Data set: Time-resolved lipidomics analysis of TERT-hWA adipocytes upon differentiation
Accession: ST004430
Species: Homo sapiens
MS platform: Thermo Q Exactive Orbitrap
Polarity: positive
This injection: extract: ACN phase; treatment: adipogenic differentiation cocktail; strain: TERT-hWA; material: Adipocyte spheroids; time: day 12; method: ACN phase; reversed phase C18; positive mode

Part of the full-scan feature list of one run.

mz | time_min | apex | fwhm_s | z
448.351 | 27.53 | 8.1e4 | 472 | -
298.246 | 27.53 | 7.4e4 | 178 | -
353.194 | 27.53 | 4.9e4 | 11 | -
422.290 | 27.58 | 9.4e4 | 703 | -
278.132 | 27.58 | 8.8e4 | 628 | -
388.859 | 27.58 | 7.1e4 | 159 | -
524.396 | 27.58 | 5.6e4 | 87 | -
391.306 | 27.58 | 4.8e4 | 16 | -
270.279 | 27.62 | 1.1e5 | 937 | -
284.267 | 27.62 | 9.7e4 | 1096 | -
320.872 | 27.62 | 9.2e4 | 249 | -
359.859 | 27.62 | 7.1e4 | 358 | -
638.657 | 27.62 | 6.3e4 | 79 | -
391.311 | 27.62 | 5.6e4 | 270 | -
389.269 | 27.62 | 5.5e4 | 56 | -
380.280 | 27.67 | 1.5e5 | 485 | -
287.962 | 27.67 | 1.2e5 | 413 | -
371.102 | 27.67 | 6.4e4 | 90 | -
344.207 | 27.67 | 6.1e4 | 21 | -
555.177 | 27.67 | 5.6e4 | 164 | -
257.190 | 27.71 | 1.4e5 | 517 | -
285.243 | 27.71 | 7.8e4 | 745 | -
286.202 | 27.71 | 7.7e4 | 870 | -
563.371 | 27.71 | 6.7e4 | 315 | -
286.274 | 27.71 | 4.5e4 | 26 | -
335.221 | 27.75 | 1.4e5 | 687 | -
285.169 | 27.75 | 7.2e4 | 705 | -
311.295 | 27.75 | 6.4e4 | 127 | -
415.878 | 27.75 | 5.1e4 | 40 | -
305.253 | 27.80 | 1.1e5 | 419 | -
316.175 | 27.80 | 9.2e4 | 506 | -
386.919 | 27.80 | 7.4e4 | 183 | -
524.835 | 27.80 | 6.1e4 | 74 | -
390.856 | 27.80 | 5.6e4 | 32 | -
258.207 | 27.80 | 5.2e4 | 42 | -
322.869 | 27.84 | 7.6e4 | 148 | -
286.165 | 27.84 | 6.1e4 | 196 | -
257.212 | 27.84 | 5.5e4 | 45 | -
251.201 | 27.88 | 1.4e5 | 517 | -
493.445 | 27.88 | 6.9e4 | 164 | -
374.327 | 27.88 | 6.6e4 | 366 | -
284.222 | 27.88 | 6.1e4 | 29 | -
367.210 | 27.88 | 5.8e4 | 188 | -
278.160 | 27.88 | 5.8e4 | 66 | -
297.206 | 27.88 | 5.2e4 | 21 | -
329.231 | 27.88 | 4.7e4 | 29 | -
336.202 | 27.93 | 1.2e5 | 647 | -
311.184 | 27.93 | 9.0e4 | 681 | -
316.212 | 27.93 | 6.9e4 | 464 | -
451.362 | 27.93 | 5.3e4 | 40 | -
294.264 | 27.93 | 5.0e4 | 24 | -
279.232 | 27.97 | 1.5e5 | 788 | -
281.248 | 27.97 | 1.4e5 | 753 | -
268.212 | 27.97 | 1.2e5 | 1030 | -
321.241 | 27.97 | 8.4e4 | 599 | -
456.847 | 27.97 | 7.4e4 | 236 | -
297.279 | 27.97 | 6.7e4 | 387 | -
334.837 | 27.97 | 6.6e4 | 109 | -
272.259 | 27.97 | 5.7e4 | 90 | -
325.293 | 27.97 | 5.7e4 | 21 | -
336.238 | 27.97 | 5.4e4 | 53 | -
269.075 | 27.97 | 4.9e4 | 48 | -
341.268 | 28.02 | 5.7e4 | 48 | -
415.317 | 28.02 | 4.7e4 | 16 | -
546.344 | 28.06 | 1.5e5 | 480 | -
344.105 | 28.06 | 1.2e5 | 1300 | -
290.160 | 28.06 | 1.2e5 | 612 | -
400.297 | 28.06 | 7.3e4 | 390 | -
456.230 | 28.06 | 5.4e4 | 34 | -
290.196 | 28.11 | 7.0e4 | 360 | -
407.280 | 28.11 | 6.9e4 | 188 | -
429.320 | 28.11 | 5.9e4 | 42 | -
323.182 | 28.11 | 5.7e4 | 53 | -
300.217 | 28.11 | 5.4e4 | 98 | -
378.213 | 28.15 | 1.5e5 | 620 | -
276.145 | 28.15 | 6.9e4 | 268 | -
353.194 | 28.15 | 5.7e4 | 29 | -
265.180 | 28.19 | 1.1e5 | 581 | -
303.290 | 28.19 | 8.8e4 | 796 | -
418.244 | 28.19 | 5.2e4 | 13 | -
372.217 | 28.19 | 5.0e4 | 16 | -
386.233 | 28.19 | 4.6e4 | 19 | -
338.232 | 28.24 | 9.8e4 | 464 | -
376.233 | 28.24 | 9.1e4 | 631 | -
555.467 | 28.24 | 5.7e4 | 56 | -
309.284 | 28.28 | 6.2e4 | 130 | -
402.358 | 28.28 | 5.7e4 | 98 | -
307.152 | 28.28 | 5.3e4 | 53 | -
400.828 | 28.33 | 7.8e4 | 626 | -
290.277 | 28.33 | 5.9e4 | 45 | -
302.159 | 28.33 | 5.3e4 | 29 | -
352.306 | 28.37 | 1.4e5 | 1000 | -
347.890 | 28.37 | 8.1e4 | 212 | -
289.178 | 28.37 | 6.2e4 | 167 | -
280.176 | 28.37 | 5.2e4 | 58 | -
563.822 | 28.37 | 4.9e4 | 24 | -
379.253 | 28.41 | 8.4e4 | 413 | -
357.204 | 28.46 | 5.1e4 | 37 | -
365.194 | 28.46 | 4.9e4 | 21 | -
409.220 | 28.46 | 4.8e4 | 16 | -
291.872 | 28.50 | 6.1e4 | 130 | -
268.199 | 28.50 | 5.7e4 | 69 | -
389.112 | 28.50 | 5.3e4 | 69 | -
402.825 | 28.55 | 7.9e4 | 461 | -
357.919 | 28.55 | 7.8e4 | 353 | -
290.953 | 28.55 | 5.4e4 | 132 | -
324.275 | 28.59 | 1.3e5 | 945 | -
253.216 | 28.59 | 9.1e4 | 589 | -
281.211 | 28.59 | 6.8e4 | 172 | -
288.217 | 28.59 | 6.6e4 | 204 | -
476.419 | 28.59 | 6.3e4 | 26 | -
293.196 | 28.64 | 1.0e5 | 902 | -
538.164 | 28.64 | 7.2e4 | 485 | -
311.221 | 28.64 | 7.2e4 | 926 | -
267.232 | 28.64 | 7.1e4 | 291 | -
276.217 | 28.64 | 6.4e4 | 79 | -
628.194 | 28.64 | 5.5e4 | 29 | -
386.233 | 28.64 | 4.8e4 | 24 | -
374.063 | 28.64 | 4.8e4 | 26 | -
255.121 | 28.68 | 9.0e4 | 772 | -
268.176 | 28.68 | 8.4e4 | 799 | -
310.223 | 28.68 | 7.7e4 | 966 | -
258.170 | 28.68 | 7.1e4 | 1136 | -
349.237 | 28.68 | 7.0e4 | 342 | -
253.105 | 28.68 | 6.9e4 | 525 | -
292.176 | 28.68 | 5.6e4 | 95 | -
405.264 | 28.68 | 5.4e4 | 16 | -
325.293 | 28.68 | 5.2e4 | 50 | -
428.199 | 28.72 | 1.5e5 | 796 | -
271.153 | 28.72 | 1.0e5 | 862 | -
531.478 | 28.72 | 8.4e4 | 336 | -
279.194 | 28.72 | 6.6e4 | 140 | -
258.207 | 28.72 | 5.5e4 | 53 | -
439.872 | 28.77 | 4.8e4 | 11 | -
554.177 | 28.81 | 1.2e5 | 780 | -
306.944 | 28.81 | 1.2e5 | 443 | -
309.227 | 28.81 | 1.2e5 | 974 | -
409.918 | 28.81 | 5.4e4 | 16 | -
307.304 | 28.81 | 5.1e4 | 29 | -
344.035 | 28.86 | 5.2e4 | 26 | -
493.895 | 28.86 | 5.2e4 | 21 | -
257.211 | 28.90 | 5.6e4 | 58 | -
291.157 | 28.90 | 5.2e4 | 37 | -
498.401 | 28.94 | 6.7e4 | 268 | -
350.218 | 28.94 | 6.1e4 | 24 | -
568.325 | 28.94 | 5.0e4 | 24 | -
469.394 | 28.99 | 1.0e5 | 740 | -
464.293 | 28.99 | 7.8e4 | 445 | -
750.559 | 28.99 | 7.5e4 | 522 | -
267.269 | 28.99 | 6.4e4 | 228 | -
555.177 | 28.99 | 6.1e4 | 77 | -
261.131 | 28.99 | 6.1e4 | 69 | -
307.152 | 28.99 | 5.2e4 | 13 | -
301.901 | 29.03 | 1.1e5 | 727 | -
364.234 | 29.03 | 8.7e4 | 695 | -
368.293 | 29.03 | 8.7e4 | 437 | -
557.446 | 29.03 | 8.2e4 | 676 | -
468.816 | 29.03 | 6.7e4 | 310 | -
351.178 | 29.03 | 6.1e4 | 746 | -
429.844 | 29.03 | 5.8e4 | 34 | -
360.237 | 29.03 | 5.7e4 | 61 | -
362.217 | 29.08 | 1.3e5 | 995 | -
366.264 | 29.08 | 1.3e5 | 541 | -
327.382 | 29.08 | 6.6e4 | 127 | -
400.885 | 29.08 | 6.2e4 | 117 | -
524.835 | 29.08 | 5.6e4 | 82 | -
253.121 | 29.08 | 5.0e4 | 40 | -
253.142 | 29.12 | 1.3e5 | 780 | -
479.394 | 29.12 | 1.1e5 | 557 | -
283.226 | 29.12 | 9.2e4 | 955 | -
332.840 | 29.12 | 5.8e4 | 50 | -
369.297 | 29.12 | 5.4e4 | 21 | -
305.172 | 29.12 | 5.4e4 | 34 | -
281.165 | 29.16 | 1.2e5 | 636 | -
260.150 | 29.16 | 1.1e5 | 496 | -
427.847 | 29.16 | 8.2e4 | 727 | -
462.147 | 29.16 | 6.3e4 | 87 | -
563.822 | 29.16 | 4.8e4 | 16 | -
317.305 | 29.21 | 9.6e4 | 705 | -
497.398 | 29.21 | 7.7e4 | 292 | -
330.264 | 29.21 | 7.1e4 | 169 | -
332.999 | 29.25 | 1.2e5 | 607 | -
252.189 | 29.25 | 1.1e5 | 931 | -
425.907 | 29.25 | 7.3e4 | 371 | -
476.419 | 29.25 | 6.2e4 | 29 | -
524.396 | 29.25 | 5.8e4 | 29 | -
330.191 | 29.25 | 5.6e4 | 26 | -
460.306 | 29.25 | 5.2e4 | 29 | -
336.238 | 29.25 | 5.1e4 | 21 | -
269.075 | 29.25 | 5.1e4 | 56 | -
527.436 | 29.30 | 1.4e5 | 1041 | -
298.246 | 29.30 | 6.5e4 | 247 | -
659.514 | 29.30 | 5.2e4 | 37 | -
346.032 | 29.30 | 5.0e4 | 21 | -
284.331 | 29.34 | 5.8e4 | 93 | -
688.522 | 29.34 | 5.0e4 | 32 | -
332.006 | 29.39 | 9.9e4 | 652 | -
288.225 | 29.39 | 8.7e4 | 512 | -
388.255 | 29.39 | 8.1e4 | 860 | -
334.837 | 29.39 | 5.0e4 | 42 | -
